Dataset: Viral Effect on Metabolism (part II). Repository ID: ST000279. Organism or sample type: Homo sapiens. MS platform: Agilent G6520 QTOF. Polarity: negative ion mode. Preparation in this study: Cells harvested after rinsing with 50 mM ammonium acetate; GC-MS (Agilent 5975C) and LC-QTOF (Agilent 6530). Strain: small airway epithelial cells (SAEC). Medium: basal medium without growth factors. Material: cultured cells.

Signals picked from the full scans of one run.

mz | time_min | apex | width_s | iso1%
844.268 | 4.26 | 2.1e3 | 31 | -
212.065 | 4.26 | 2.0e3 | 13 | -
269.142 | 4.26 | 1.6e3 | 8 | -
478.155 | 4.26 | 1.3e3 | 19 | -
386.818 | 4.26 | 1.1e3 | 66 | -
290.037 | 4.28 | 1.6e3 | 25 | -
365.265 | 4.28 | 1.5e3 | 16 | -
275.105 | 4.28 | 1.5e3 | 36 | -
415.040 | 4.28 | 1.3e3 | 39 | -
249.035 | 4.29 | 2.6e3 | 16 | -
461.195 | 4.29 | 2.4e3 | 10 | -
150.042 | 4.29 | 2.1e3 | 8 | -
406.115 | 4.29 | 1.7e3 | 25 | -
253.113 | 4.29 | 1.5e3 | 8 | -
125.012 | 4.29 | 1.1e3 | 8 | -
373.174 | 4.31 | 3.4e3 | 41 | -
115.067 | 4.31 | 2.3e3 | 10 | -
318.113 | 4.31 | 1.9e3 | 10 | -
561.165 | 4.33 | 3.4e3 | 24 | 31
330.988 | 4.34 | 1.6e3 | 9 | -
586.255 | 4.34 | 1.6e3 | 11 | -
839.263 | 4.34 | 1.2e3 | 19 | 64
297.151 | 4.36 | 3.0e3 | 6 | -
157.131 | 4.36 | 2.9e3 | 6 | -
113.032 | 4.36 | 2.5e3 | 6 | -
174.056 | 4.36 | 1.7e3 | 9 | -
860.242 | 4.36 | 1.6e3 | 29 | 42
757.157 | 4.36 | 1.3e3 | 22 | -
197.163 | 4.36 | 1.1e3 | 6 | -
469.170 | 4.36 | 1.1e3 | 7 | -
202.064 | 4.38 | 2.0e3 | 5 | -
262.086 | 4.38 | 1.5e3 | 5 | -
250.028 | 4.38 | 1.4e3 | 7 | -
136.944 | 4.38 | 1.1e3 | 6 | -
245.152 | 4.38 | 1.1e3 | 5 | -
234.052 | 4.39 | 3.6e3 | 6 | -
211.074 | 4.39 | 3.2e3 | 6 | -
215.044 | 4.39 | 3.0e3 | 6 | -
314.115 | 4.39 | 2.5e3 | 6 | -
143.043 | 4.39 | 1.1e3 | 6 | -
150.051 | 4.41 | 2.9e3 | 6 | -
235.192 | 4.41 | 2.5e3 | 4 | -
225.090 | 4.41 | 2.1e3 | 6 | -
291.113 | 4.41 | 1.6e3 | 6 | -
280.994 | 4.41 | 1.2e3 | 6 | -
242.090 | 4.41 | 1.2e3 | 6 | -
532.140 | 4.41 | 1.1e3 | 6 | -
154.956 | 4.43 | 3.5e3 | 6 | -
330.157 | 4.43 | 3.0e3 | 4 | -
249.044 | 4.43 | 2.3e3 | 6 | -
212.075 | 4.43 | 2.0e3 | 6 | -
279.207 | 4.43 | 1.3e3 | 4 | -
838.257 | 4.48 | 3.9e3 | 16 | 36
337.242 | 4.48 | 3.3e3 | 11 | -
202.053 | 4.48 | 1.8e3 | 26 | -
860.243 | 4.48 | 1.5e3 | 16 | -
394.191 | 4.48 | 1.1e3 | 7 | -
313.231 | 4.48 | 1.1e3 | 5 | -
561.165 | 4.49 | 2.9e3 | 26 | 34
598.246 | 4.49 | 2.6e3 | 8 | 31
315.253 | 4.49 | 2.1e3 | 18 | -
516.143 | 4.49 | 1.8e3 | 14 | -
1037.074 | 4.49 | 1.3e3 | 11 | -
469.166 | 4.49 | 1.1e3 | 30 | -
134.047 | 4.51 | 2.8e3 | 22 | -
235.181 | 4.51 | 2.7e3 | 39 | -
150.042 | 4.51 | 2.6e3 | 33 | -
271.226 | 4.51 | 2.2e3 | 10 | -
861.549 | 4.51 | 1.5e3 | 12 | 69
835.532 | 4.51 | 1.4e3 | 8 | 52
824.293 | 4.51 | 1.2e3 | 19 | -
143.033 | 4.51 | 1.2e3 | 16 | -
214.050 | 4.51 | 1.2e3 | 21 | -
211.065 | 4.53 | 2.5e3 | 163 | -
844.268 | 4.53 | 2.4e3 | 17 | 62
887.565 | 4.53 | 1.4e3 | 13 | 59
579.206 | 4.53 | 1.1e3 | 38 | -
205.053 | 4.54 | 1.9e3 | 17 | -
482.173 | 4.54 | 1.2e3 | 16 | -
836.262 | 4.54 | 1.2e3 | 18 | -
115.063 | 4.56 | 3.3e3 | 7 | -
271.229 | 4.56 | 1.7e3 | 8 | -
540.173 | 4.56 | 1.2e3 | 14 | -
285.047 | 4.58 | 2.7e3 | 21 | 25
241.217 | 4.58 | 2.4e3 | 284 | -
127.051 | 4.59 | 1.1e3 | 18 | -
183.017 | 4.59 | 1.0e3 | 13 | -
249.029 | 4.61 | 2.7e3 | 9 | -
254.130 | 4.61 | 1.3e3 | 10 | -
172.142 | 4.63 | 1.6e3 | 19 | -
461.043 | 4.63 | 1.3e3 | 33 | -
209.069 | 4.64 | 3.6e3 | 212 | -
161.045 | 4.64 | 2.5e3 | 36 | -
230.988 | 4.64 | 2.3e3 | 13 | -
212.070 | 4.64 | 1.3e3 | 26 | -
217.021 | 4.64 | 1.1e3 | 11 | -
101.024 | 4.66 | 2.1e3 | 31 | -
499.147 | 4.66 | 1.7e3 | 13 | -
116.961 | 4.66 | 1.2e3 | 6 | -
1070.307 | 4.66 | 1.1e3 | 27 | -
376.142 | 4.68 | 1.4e3 | 14 | -
337.235 | 4.69 | 1.8e3 | 84 | -
820.270 | 4.69 | 1.8e3 | 28 | -
540.182 | 4.69 | 1.5e3 | 18 | -
415.040 | 4.69 | 1.3e3 | 38 | -
125.015 | 4.69 | 1.1e3 | 11 | -
478.153 | 4.71 | 2.1e3 | 33 | -
528.165 | 4.71 | 1.8e3 | 25 | -
453.090 | 4.71 | 1.7e3 | 17 | -
757.157 | 4.71 | 1.7e3 | 30 | -
529.167 | 4.71 | 1.2e3 | 24 | -
598.227 | 4.71 | 1.1e3 | 8 | -
743.172 | 4.73 | 3.9e3 | 31 | -
180.060 | 4.73 | 2.4e3 | 37 | -
1085.279 | 4.73 | 1.9e3 | 26 | 45
483.133 | 4.73 | 1.6e3 | 24 | -
194.057 | 4.73 | 1.3e3 | 53 | -
1154.721 | 4.74 | 3.3e3 | 29 | 35
147.045 | 4.74 | 2.8e3 | 32 | -
691.210 | 4.74 | 2.4e3 | 28 | -
439.081 | 4.74 | 1.6e3 | 13 | -
499.141 | 4.74 | 1.6e3 | 17 | -
383.065 | 4.74 | 1.4e3 | 34 | -
742.186 | 4.74 | 1.4e3 | 31 | -
727.188 | 4.76 | 3.3e3 | 31 | 31
1069.305 | 4.76 | 2.6e3 | 27 | -
71.014 | 4.76 | 1.6e3 | 27 | -
870.283 | 4.76 | 1.4e3 | 18 | 43
527.141 | 4.76 | 1.3e3 | 30 | -
388.814 | 4.76 | 1.1e3 | 92 | -
424.111 | 4.76 | 1.1e3 | 30 | -
1150.421 | 4.76 | 1.1e3 | 26 | -
507.190 | 4.78 | 3.9e3 | 21 | -
344.120 | 4.78 | 3.3e3 | 27 | -
707.212 | 4.78 | 3.2e3 | 28 | -
387.116 | 4.78 | 1.4e3 | 32 | -
287.102 | 4.78 | 1.3e3 | 59 | -
271.088 | 4.79 | 2.9e3 | 11 | -
318.101 | 4.79 | 1.6e3 | 13 | -
1063.297 | 4.79 | 1.6e3 | 23 | -
723.183 | 4.79 | 1.6e3 | 29 | -
529.161 | 4.79 | 1.1e3 | 13 | -
220.067 | 4.79 | 1.1e3 | 8 | -
457.174 | 4.81 | 2.8e3 | 30 | -
512.142 | 4.81 | 1.9e3 | 18 | -
539.139 | 4.81 | 1.8e3 | 47 | -
759.151 | 4.81 | 1.3e3 | 31 | -
1149.689 | 4.83 | 1.7e3 | 31 | 80
744.175 | 4.83 | 1.1e3 | 32 | -
598.213 | 4.83 | 1.1e3 | 17 | -
909.295 | 4.84 | 4.1e3 | 14 | -
547.204 | 4.84 | 2.6e3 | 10 | 30
513.133 | 4.84 | 1.1e3 | 22 | -
471.171 | 4.86 | 3.4e3 | 19 | -
201.037 | 4.88 | 1.6e3 | 44 | -
925.269 | 4.88 | 1.5e3 | 16 | 53
854.257 | 4.88 | 1.2e3 | 15 | -
706.993 | 4.88 | 1.1e3 | 59 | -
326.127 | 4.88 | 1.1e3 | 45 | -
125.010 | 4.88 | 1.1e3 | 20 | -
376.143 | 4.89 | 1.5e3 | 26 | -
220.063 | 4.89 | 1.2e3 | 7 | -
605.148 | 4.89 | 1.1e3 | 19 | -
128.036 | 4.89 | 1.0e3 | 52 | -
385.074 | 4.91 | 2.6e3 | 39 | -
910.299 | 4.91 | 1.7e3 | 15 | -
931.276 | 4.91 | 1.2e3 | 15 | 47
1123.674 | 4.91 | 1.1e3 | 29 | 67
383.139 | 4.93 | 1.6e3 | 17 | -
165.021 | 4.93 | 1.4e3 | 25 | -
603.157 | 4.93 | 1.2e3 | 19 | -
1169.711 | 4.94 | 1.4e3 | 21 | -
583.153 | 4.96 | 2.2e3 | 22 | -
568.182 | 4.96 | 1.9e3 | 22 | 27
262.074 | 4.96 | 1.6e3 | 35 | -
365.105 | 4.96 | 1.5e3 | 20 | -
253.074 | 4.98 | 3.2e3 | 44 | -
1167.701 | 4.98 | 2.7e3 | 21 | -
425.071 | 4.98 | 2.2e3 | 17 | 24
589.161 | 4.99 | 1.1e3 | 12 | -
205.083 | 5.01 | 2.3e3 | 8 | -
344.979 | 5.01 | 1.6e3 | 36 | -
340.138 | 5.01 | 1.5e3 | 32 | -
601.322 | 5.01 | 1.3e3 | 33 | -
171.007 | 5.03 | 3.2e3 | 31 | -
430.160 | 5.03 | 2.6e3 | 18 | 34
376.139 | 5.03 | 1.5e3 | 16 | -
328.140 | 5.03 | 1.4e3 | 7 | -
421.043 | 5.03 | 1.1e3 | 19 | -
870.621 | 5.04 | 3.8e3 | 17 | 55
330.979 | 5.04 | 2.6e3 | 245 | -
318.098 | 5.04 | 2.5e3 | 18 | -
360.115 | 5.04 | 2.4e3 | 34 | -
845.607 | 5.04 | 2.1e3 | 19 | -
205.077 | 5.04 | 2.1e3 | 6 | -
866.588 | 5.04 | 1.8e3 | 18 | 64
1168.704 | 5.04 | 1.7e3 | 24 | -
115.054 | 5.06 | 3.7e3 | 6 | -
621.303 | 5.06 | 3.5e3 | 33 | -
868.606 | 5.06 | 2.1e3 | 18 | 57
